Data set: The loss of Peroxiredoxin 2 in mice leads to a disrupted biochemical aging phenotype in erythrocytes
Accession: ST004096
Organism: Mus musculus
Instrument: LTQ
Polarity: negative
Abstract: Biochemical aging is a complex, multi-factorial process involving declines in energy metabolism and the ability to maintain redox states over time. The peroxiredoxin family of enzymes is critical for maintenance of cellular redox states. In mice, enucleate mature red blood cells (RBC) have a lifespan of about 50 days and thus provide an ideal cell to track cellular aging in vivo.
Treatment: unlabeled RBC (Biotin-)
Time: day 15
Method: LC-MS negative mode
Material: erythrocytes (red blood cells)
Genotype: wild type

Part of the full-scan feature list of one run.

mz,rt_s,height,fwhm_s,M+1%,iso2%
496.4,295,2.4e3,2,-,-
484.2,295,2.3e3,5,-,-
465.3,295,2.2e3,2,-,-
491.5,295,2.2e3,3,-,-
686.0,295,2.0e3,2,-,-
457.5,295,1.9e3,4,-,-
455.8,295,1.9e3,5,-,-
397.5,295,1.9e3,2,-,-
490.9,295,1.9e3,2,-,-
376.8,295,1.8e3,13,-,-
602.5,295,1.6e3,2,-,-
426.2,295,1.6e3,5,-,-
368.2,295,1.4e3,3,-,-
399.2,295,1.4e3,5,-,-
464.2,295,1.1e3,5,-,-
338.0,295,1.0e3,3,-,-
235.3,296,1.1e4,2,-,-
251.7,296,1.1e4,3,-,-
379.0,296,8.0e3,2,-,-
285.3,296,5.1e3,4,-,-
409.2,296,3.5e3,3,-,-
673.4,296,3.3e3,2,-,-
462.4,296,3.3e3,3,-,-
392.3,296,2.8e3,5,-,-
443.7,296,2.6e3,2,-,-
793.9,296,2.4e3,5,-,-
575.1,296,2.4e3,2,-,-
685.2,296,2.4e3,3,-,-
650.4,296,2.2e3,2,-,-
388.3,296,2.2e3,2,-,-
724.8,296,2.0e3,3,-,-
302.9,296,1.9e3,6,-,-
467.3,296,1.9e3,3,-,-
473.0,296,1.9e3,2,-,-
541.6,296,1.8e3,5,-,-
617.5,296,1.5e3,2,-,-
450.1,296,1.4e3,2,-,-
498.5,296,1.1e3,5,-,-
252.0,296,1.0e4,3,-,-
266.4,296,9.4e3,2,-,-
441.8,296,3.5e3,2,-,-
396.1,296,3.1e3,2,-,-
370.6,296,3.0e3,3,-,-
176.2,296,2.4e3,10,-,-
420.6,296,2.4e3,4,-,-
265.2,296,2.4e3,3,-,-
424.7,296,2.3e3,3,-,-
378.3,296,2.0e3,4,-,-
518.4,296,1.8e3,6,-,-
358.2,296,1.7e3,2,-,-
668.3,296,1.6e3,7,-,-
530.7,296,1.6e3,2,-,-
810.7,296,1.6e3,3,-,-
822.3,296,1.5e3,3,-,-
592.1,296,1.4e3,3,-,-
622.2,296,1.2e3,7,-,-
437.7,296,1.2e3,4,-,-
505.1,296,1.0e3,6,-,-
187.3,297,1.2e4,3,-,-
376.2,297,6.8e3,2,-,-
480.2,297,5.2e3,1,-,-
543.2,297,2.1e3,3,-,-
525.0,297,1.8e3,5,-,-
507.0,297,1.8e3,3,-,-
676.4,297,1.8e3,2,-,-
523.9,297,1.6e3,3,-,-
550.8,297,1.0e3,1,-,-
510.4,297,9.9e2,3,-,-
330.7,297,2.8e3,2,-,-
238.3,297,2.7e3,2,-,-
425.3,297,2.0e3,3,-,-
411.2,297,1.7e3,2,-,-
453.0,297,1.7e3,5,-,-
606.8,297,1.4e3,5,-,-
568.3,297,1.3e3,4,-,-
446.0,297,1.3e3,2,-,-
288.2,297,1.2e3,2,-,-
608.0,297,1.1e3,2,-,-
738.9,297,1.1e3,3,-,-
373.7,297,2.6e3,3,-,-
395.1,297,2.0e3,3,-,-
393.1,297,1.7e3,3,-,-
372.1,297,1.6e3,2,-,-
482.9,297,1.6e3,2,-,-
415.5,297,1.6e3,12,-,-
375.2,297,1.6e3,3,-,-
805.2,297,1.4e3,4,-,-
311.1,298,1.2e4,2,-,-
556.0,298,4.1e3,2,-,-
360.2,298,3.4e3,2,-,-
403.3,298,2.4e3,2,-,-
606.1,298,2.4e3,3,-,-
417.1,298,2.3e3,2,-,-
336.6,298,1.2e3,6,-,-
491.4,298,1.1e3,3,-,-
398.2,298,1.0e3,6,-,-
366.3,298,1.0e3,3,-,-
536.3,298,9.9e2,3,-,-
546.0,298,1.2e3,3,-,-
538.0,298,1.2e3,2,-,-
